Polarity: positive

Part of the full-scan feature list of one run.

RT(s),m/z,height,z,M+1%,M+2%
1032,496.439,3.5e1,-,-,-
1032,530.427,1.8e1,-,-,-
1032,605.526,7.2e1,-,-,-
1032,562.493,6.8e1,-,-,-
1032,579.521,6.4e1,-,-,-
1032,560.471,4.8e1,-,-,-
1032,532.448,3.3e1,-,-,-
1032,728.624,3.2e1,-,-,-
1032,498.454,2.5e1,-,-,-
1032,505.412,2.0e1,-,-,-
1032,197.970,1.6e1,-,-,-
1033,678.627,7.0e1,-,-,-
1033,526.495,6.0e1,-,-,-
1033,575.478,5.6e1,-,-,-
1033,631.546,5.5e1,-,-,-
1033,647.576,5.4e1,-,-,-
1033,583.546,5.1e1,-,-,-
1033,430.887,5.1e1,-,-,-
1033,129.990,4.9e1,-,-,-
1033,553.506,4.9e1,-,-,-
1033,182.188,3.7e1,-,-,-
1033,362.904,3.3e1,-,-,-
1033,469.903,2.8e1,-,-,-
1033,619.545,8.2e1,-,-,-
1033,602.517,7.7e1,-,-,-
1033,442.273,6.4e1,-,-,-
1033,597.558,5.7e1,-,-,-
1033,686.600,5.3e1,-,-,-
1033,600.497,5.1e1,-,-,-
1033,587.485,4.7e1,-,-,-
1033,613.488,3.2e1,-,-,-
1033,482.433,2.7e1,-,-,-
1033,427.272,1.8e1,-,-,-
1033,236.971,1.5e1,-,-,-
1034,538.495,8.0e1,-,-,-
1034,554.518,7.3e1,-,-,-
1034,522.461,4.9e1,-,-,-
1034,750.671,2.6e1,-,-,-
1034,498.861,2.2e1,-,-,-
1034,534.466,5.9e1,-,-,-
1034,682.591,4.8e1,-,-,-
1034,667.595,4.7e1,-,-,-
1034,684.564,3.8e1,-,-,-
1034,570.536,3.6e1,-,-,-
1034,732.669,3.2e1,-,-,-
1035,664.610,8.8e1,-,-,-
1035,615.512,5.2e1,-,-,-
1035,659.567,5.0e1,-,-,-
1035,645.557,5.0e1,-,-,-
1035,146.983,3.6e1,-,-,-
1035,701.613,3.2e1,-,-,-
1035,484.447,2.6e1,-,-,-
1035,545.450,2.1e1,-,-,-
1035,507.436,1.9e1,-,-,-
1035,604.535,9.2e1,-,-,-
1035,590.517,9.1e1,-,-,-
1035,609.555,7.5e1,-,-,-
1035,821.475,7.3e1,-,-,-
1035,672.589,6.0e1,-,-,-
1035,611.579,5.3e1,-,-,-
1035,420.300,3.8e1,-,-,-
1035,655.541,3.6e1,-,-,-
1035,530.803,1.9e1,-,-,-
1035,499.470,1.4e1,-,-,-
1036,593.526,6.1e1,-,-,-
1036,617.510,5.5e1,-,-,-
1036,629.529,5.1e1,-,-,-
1036,229.135,3.7e1,-,-,-
1036,494.434,3.3e1,-,-,-
1036,452.389,1.5e1,-,-,-
1036,658.563,7.3e1,-,-,-
1036,579.511,5.9e1,-,-,-
1036,553.516,3.6e1,-,-,-
1036,750.446,3.1e1,-,-,-
1036,103.961,2.1e1,-,-,-
1036,444.312,1.7e1,-,-,-
1037,265.954,8.2e1,-,-,-
1037,538.488,6.1e1,-,-,-
1037,628.532,5.7e1,-,-,-
1037,642.534,5.4e1,-,-,-
1037,430.891,5.3e1,-,-,-
1037,561.469,4.5e1,-,-,-
1037,696.607,4.1e1,-,-,-
1037,572.468,3.9e1,-,-,-
1037,401.913,3.6e1,-,-,-
1037,558.456,3.4e1,-,-,-
1037,671.560,3.1e1,-,-,-
1037,550.486,7.5e1,-,-,-
1037,649.579,5.8e1,-,-,-
1037,621.559,5.5e1,-,-,-
1037,523.470,2.8e1,-,-,-
1037,647.363,1.8e1,-,-,-
1038,421.303,8.5e1,1,36,-
1038,624.594,8.1e1,1,43,-
1038,593.532,6.1e1,-,-,-
1038,413.244,5.5e1,-,-,-
1038,443.297,4.9e1,-,-,-
1038,487.335,4.6e1,-,-,-
1038,687.604,3.1e1,-,-,-
1038,624.577,8.8e1,-,-,-
1038,591.515,5.8e1,-,-,-
1038,627.527,4.6e1,-,-,-
1038,645.560,4.2e1,-,-,-
1038,675.592,3.6e1,-,-,-
1038,547.461,3.1e1,-,-,-
1038,758.652,2.7e1,-,-,-
1038,626.614,2.5e1,-,-,-
1038,619.399,2.2e1,-,-,-
1039,629.518,5.7e1,-,-,-
1039,628.522,5.6e1,-,-,-
1039,665.600,4.6e1,-,-,-
1039,687.486,3.2e1,-,-,-
1039,555.531,3.1e1,-,-,-
1039,742.629,2.1e1,-,-,-
1039,438.366,1.6e1,-,-,-
1039,566.522,9.3e1,-,-,-
1039,660.575,8.0e1,1,66,-
1039,546.454,5.3e1,-,-,-
1039,182.190,4.3e1,-,-,-
1039,399.290,3.5e1,-,-,-
1039,215.119,3.3e1,-,-,-
1039,498.467,3.2e1,-,-,-
1039,506.433,3.2e1,-,-,-
1040,551.485,5.2e1,-,-,-
1040,553.506,4.4e1,-,-,-
1040,508.453,3.8e1,-,-,-
1040,545.437,3.4e1,-,-,-
1040,102.090,2.1e1,-,-,-
1040,505.418,1.7e1,-,-,-
1040,644.552,7.9e1,-,-,-
1040,602.509,6.7e1,-,-,-
1040,672.579,6.6e1,-,-,-
1040,581.533,6.2e1,-,-,-
1040,510.459,4.1e1,-,-,-
1040,511.470,2.4e1,-,-,-
1040,537.873,2.3e1,-,-,-
1041,616.516,7.7e1,-,-,-
1041,720.646,4.9e1,-,-,-
1041,455.276,3.8e1,-,-,-
1041,509.441,3.3e1,-,-,-
1041,662.601,8.6e1,-,-,-
1041,718.653,5.3e1,-,-,-
1041,587.474,4.8e1,-,-,-
1041,535.459,3.5e1,-,-,-
1041,401.914,3.1e1,-,-,-
1041,785.618,2.2e1,-,-,-
1041,484.457,2.2e1,-,-,-
1042,604.528,8.7e1,-,-,-
1042,616.527,7.6e1,-,-,-
1042,659.583,5.6e1,-,-,-
1042,614.520,5.1e1,-,-,-
1042,663.615,5.0e1,-,-,-
1042,597.577,3.7e1,-,-,-
1042,102.097,2.4e1,-,-,-
1042,420.312,2.4e1,-,-,-
1042,326.862,2.3e1,-,-,-
1042,634.838,2.1e1,-,-,-
1042,186.145,2.0e1,-,-,-
1042,538.495,7.4e1,-,-,-
1042,605.523,6.4e1,-,-,-
1042,669.547,3.6e1,-,-,-
1042,523.464,3.2e1,-,-,-
1042,828.696,1.5e1,-,-,-
1043,632.553,8.5e1,-,-,-
1043,617.528,6.4e1,-,-,-
1043,591.512,6.1e1,-,-,-
1043,563.492,5.2e1,-,-,-
1043,575.489,5.2e1,-,-,-
1043,700.608,4.9e1,-,-,-
1043,352.333,4.6e1,-,-,-
1043,714.630,4.8e1,-,-,-
1043,537.470,4.5e1,-,-,-
1043,599.474,3.5e1,-,-,-
1043,573.461,3.3e1,-,-,-
1043,442.277,2.9e1,-,-,-
1043,870.687,1.9e1,-,-,-
1043,491.399,1.7e1,-,-,-
1043,723.569,1.7e1,-,-,-
1043,673.843,1.5e1,-,-,-
1044,536.479,6.9e1,-,-,-
1044,688.614,6.7e1,-,-,-
1044,619.543,6.1e1,-,-,-
1044,682.574,4.7e1,-,-,-
1044,722.642,4.3e1,-,-,-
1044,597.448,1.9e1,-,-,-
1044,761.699,1.8e1,-,-,-
1044,495.444,1.8e1,-,-,-
1044,500.478,1.6e1,-,-,-
1044,589.498,5.2e1,-,-,-
1044,144.987,4.8e1,-,-,-
1044,659.562,4.7e1,-,-,-
1044,629.533,4.7e1,-,-,-
1044,746.665,3.8e1,-,-,-
1044,724.627,3.1e1,-,-,-
1044,764.459,1.7e1,-,-,-
1045,644.555,7.8e1,-,-,-
1045,540.504,6.8e1,-,-,-
1045,574.489,6.5e1,-,-,-
1045,631.539,5.6e1,-,-,-
1045,587.485,3.9e1,-,-,-
